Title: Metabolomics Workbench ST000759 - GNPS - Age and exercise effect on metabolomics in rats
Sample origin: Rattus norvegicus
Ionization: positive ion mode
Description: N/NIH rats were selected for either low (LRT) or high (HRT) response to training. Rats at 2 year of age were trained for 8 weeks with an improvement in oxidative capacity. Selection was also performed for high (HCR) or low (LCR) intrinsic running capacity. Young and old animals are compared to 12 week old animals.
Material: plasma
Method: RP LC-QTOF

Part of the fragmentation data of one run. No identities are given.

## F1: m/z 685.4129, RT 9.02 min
#1 299.215,1
#2 317.210,2
#3 317.230,1
#4 341.016,1
#5 342.027,1
#6 369.353,4
#7 412.349,1
#8 429.088,1
#9 430.090,2
#10 439.382,2
#11 440.383,6
#12 467.407,4
#13 468.416,6
#14 495.444,2
#15 496.450,1
#16 649.465,1
#17 667.653,1
#18 685.417,100

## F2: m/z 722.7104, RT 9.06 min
#1 59.062,9
#2 369.353,9
#3 370.356,10
#4 371.359,4
#5 425.360,5
#6 449.366,3
#7 477.388,2
#8 561.506,2
#9 575.505,5
#10 581.549,5
#11 607.561,4
#12 607.588,2
#13 664.658,2
#14 687.549,2
#15 704.694,2
#16 705.505,3
#17 705.574,4
#18 722.715,100

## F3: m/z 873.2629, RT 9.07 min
#1 59.062,7
#2 184.073,19
#3 185.079,2
#4 786.585,8
#5 873.274,100

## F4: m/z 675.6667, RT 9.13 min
#1 360.353,23
#2 640.629,100
#3 658.639,3
#4 675.668,11

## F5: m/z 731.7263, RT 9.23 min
#1 59.064,1
#2 74.060,1
#3 74.068,2
#4 74.098,16
#5 88.113,1
#6 184.072,12
#7 360.345,2
#8 360.357,2
#9 369.359,6
#10 370.347,5
#11 640.623,45
#12 658.646,4
#13 671.553,2
#14 671.670,4
#15 696.577,2
#16 731.726,100

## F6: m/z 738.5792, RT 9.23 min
#1 59.062,3
#2 80.948,3
#3 369.347,1
#4 433.277,1
#5 440.392,3
#6 441.380,4
#7 464.376,2
#8 492.412,2
#9 493.409,2
#10 576.497,1
#11 577.513,4
#12 580.529,2
#13 680.622,24
#14 685.554,3
#15 703.587,3
#16 721.628,2
#17 736.228,1
#18 738.586,100

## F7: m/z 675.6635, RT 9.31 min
#1 360.353,15
#2 640.630,100
#3 658.641,2
#4 675.669,12

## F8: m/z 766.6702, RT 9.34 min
#1 88.113,10
#2 102.129,2
#3 184.074,1
#4 581.541,2
#5 681.624,2
#6 749.496,1
#7 766.673,100

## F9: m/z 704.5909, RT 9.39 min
#1 135.115,2
#2 147.116,2
#3 149.131,2
#4 161.133,2
#5 163.148,1
#6 175.148,2
#7 184.073,1
#8 189.165,1
#9 207.210,1
#10 233.228,2
#11 243.213,1
#12 247.239,1
#13 257.230,1
#14 259.238,2
#15 301.218,5
#16 319.229,45
#17 369.352,100
#18 687.573,63

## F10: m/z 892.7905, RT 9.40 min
#1 313.277,2
#2 573.493,3
#3 575.502,54
#4 576.506,2
#5 577.517,53
#6 591.490,2
#7 592.501,2
#8 593.509,3
#9 601.517,55
#10 603.534,8
#11 619.535,2
#12 827.667,4
#13 832.585,2
#14 839.743,7
#15 857.757,86
#16 875.698,2
#17 875.769,19
#18 892.789,100

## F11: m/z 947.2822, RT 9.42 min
#1 59.064,4
#2 100.110,1
#3 809.586,1
#4 862.591,1
#5 944.716,1
#6 947.282,100

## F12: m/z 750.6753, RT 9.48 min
#1 88.113,26
#2 451.378,1
#3 577.522,1
#4 750.676,100

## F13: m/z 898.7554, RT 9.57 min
#1 102.128,1
#2 184.072,1
#3 575.501,1
#4 578.526,1
#5 580.540,1
#6 581.527,1
#7 614.480,2
#8 615.496,2
#9 617.507,1
#10 620.473,1
#11 642.508,1
#12 761.510,2
#13 811.592,4
#14 811.617,1
#15 821.583,1
#16 838.818,1
#17 881.661,1
#18 898.747,100

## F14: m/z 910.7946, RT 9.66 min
#1 88.113,8
#2 313.273,8
#3 339.292,4
#4 575.504,100
#5 589.481,7
#6 591.513,7
#7 593.463,4
#8 597.485,5
#9 599.502,59
#10 601.534,7
#11 603.536,9
#12 615.503,5
#13 623.503,50
#14 625.519,18
#15 651.533,9
#16 831.531,4
#17 875.732,5
#18 893.721,36

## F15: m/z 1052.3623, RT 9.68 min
#1 88.113,6
#2 88.120,3
#3 100.115,1
#4 1052.353,100

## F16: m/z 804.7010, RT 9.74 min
#1 413.265,8
#2 414.273,8
#3 505.426,7
#4 507.441,19
#5 509.447,3
#6 519.443,6
#7 533.457,8
#8 545.457,6
#9 547.478,6
#10 559.473,7
#11 561.485,5
#12 573.489,5
#13 575.506,3
#14 587.504,6
#15 601.524,5
#16 745.468,3
#17 787.684,3
#18 804.708,100

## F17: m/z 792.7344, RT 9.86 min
#1 183.174,2
#2 263.237,4
#3 313.270,2
#4 491.410,13
#5 493.425,38
#6 495.439,100
#7 519.440,92
#8 521.454,16
#9 523.469,3
#10 535.469,1
#11 547.472,40
#12 549.487,7
#13 575.503,89
#14 577.518,10
#15 603.534,25
#16 757.668,2
#17 775.684,4

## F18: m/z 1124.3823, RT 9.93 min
#1 88.113,15
#2 899.715,1
#3 949.745,1
#4 950.729,15
#5 951.721,1
#6 951.751,2
#7 966.708,3
#8 1124.372,100

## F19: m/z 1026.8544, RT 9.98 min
#1 100.113,4
#2 623.513,1
#3 626.519,1
#4 637.472,1
#5 638.486,1
#6 683.480,1
#7 925.726,1
#8 941.674,1
#9 941.707,1
#10 1026.848,100

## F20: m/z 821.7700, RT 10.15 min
#1 263.237,3
#2 520.445,7
#3 521.455,10
#4 522.461,14
#5 523.472,37
#6 524.475,81
#7 547.473,43
#8 548.475,100
#9 549.488,13
#10 550.491,28
#11 551.498,5
#12 552.509,9
#13 575.502,34
#14 576.506,80
#15 577.515,10
#16 578.520,22
#17 604.540,8
#18 804.698,3

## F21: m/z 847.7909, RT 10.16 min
#1 263.237,5
#2 547.472,29
#3 548.476,49
#4 549.488,64
#5 550.490,100
#6 551.502,9
#7 552.507,8
#8 573.488,55
#9 574.491,100
#10 575.503,51
#11 576.506,90
#12 577.518,4
#13 578.523,8
#14 601.519,18
#15 602.523,54
#16 812.719,6
#17 830.732,33
#18 845.047,3

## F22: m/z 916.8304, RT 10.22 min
#1 88.114,10
#2 100.113,2
#3 262.253,1
#4 603.536,2
#5 605.551,13
#6 612.607,1
#7 615.495,1
#8 899.770,2
#9 913.837,1
#10 916.823,100

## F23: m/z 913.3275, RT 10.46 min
#1 287.235,1
#2 589.513,1
#3 591.536,10
#4 592.533,2
#5 607.849,2
#6 608.861,22
#7 609.866,26
#8 610.871,19
#9 611.505,1
#10 611.878,13
#11 612.886,9
#12 613.520,1
#13 613.891,3
#14 625.517,3
#15 626.510,1
#16 639.541,1
#17 895.795,1
#18 913.322,100

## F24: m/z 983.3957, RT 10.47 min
#1 83.087,2
#2 88.112,30
#3 100.112,24
#4 983.407,100

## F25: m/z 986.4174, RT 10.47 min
#1 88.112,12
#2 89.116,2
#3 102.130,5
#4 986.416,100

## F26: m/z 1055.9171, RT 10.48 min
#1 149.025,1
#2 184.073,6
#3 185.077,1
#4 279.162,1
#5 369.352,2
#6 391.284,7
#7 392.287,4
#8 421.205,1
#9 477.252,1
#10 477.276,1
#11 533.336,3
#12 641.507,4
#13 713.511,2
#14 757.610,11
#15 757.662,1
#16 785.608,34
#17 894.765,2
#18 1055.924,100

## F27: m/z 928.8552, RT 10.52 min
#1 315.267,7
#2 316.272,6
#3 577.518,23
#4 578.523,63
#5 579.526,54
#6 603.533,9
#7 604.539,17
#8 605.543,20
#9 606.555,6
#10 627.534,18
#11 628.539,39
#12 629.543,54
#13 631.561,13
#14 653.550,11
#15 654.555,44
#16 655.559,57
#17 893.783,12
#18 911.799,100

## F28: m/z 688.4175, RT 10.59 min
#1 88.113,3
#2 89.063,13
#3 133.084,6
#4 133.097,5
#5 147.119,3
#6 165.161,5
#7 177.108,4
#8 177.123,6
#9 369.354,100
#10 370.361,5
#11 459.286,9
#12 503.306,65
#13 653.451,18
#14 671.460,22

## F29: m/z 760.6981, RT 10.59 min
#1 88.076,10
#2 88.113,63
#3 125.000,7
#4 184.073,100
#5 760.690,90

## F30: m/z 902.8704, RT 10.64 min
#1 245.227,2
#2 263.238,6
#3 265.253,4
#4 267.269,1
#5 319.264,1
#6 339.290,4
#7 341.306,3
#8 575.504,21
#9 577.519,20
#10 579.533,2
#11 601.518,82
#12 603.533,100
#13 605.548,76
#14 629.550,34
#15 631.567,2
#16 867.781,5
#17 885.791,33
#18 899.933,4
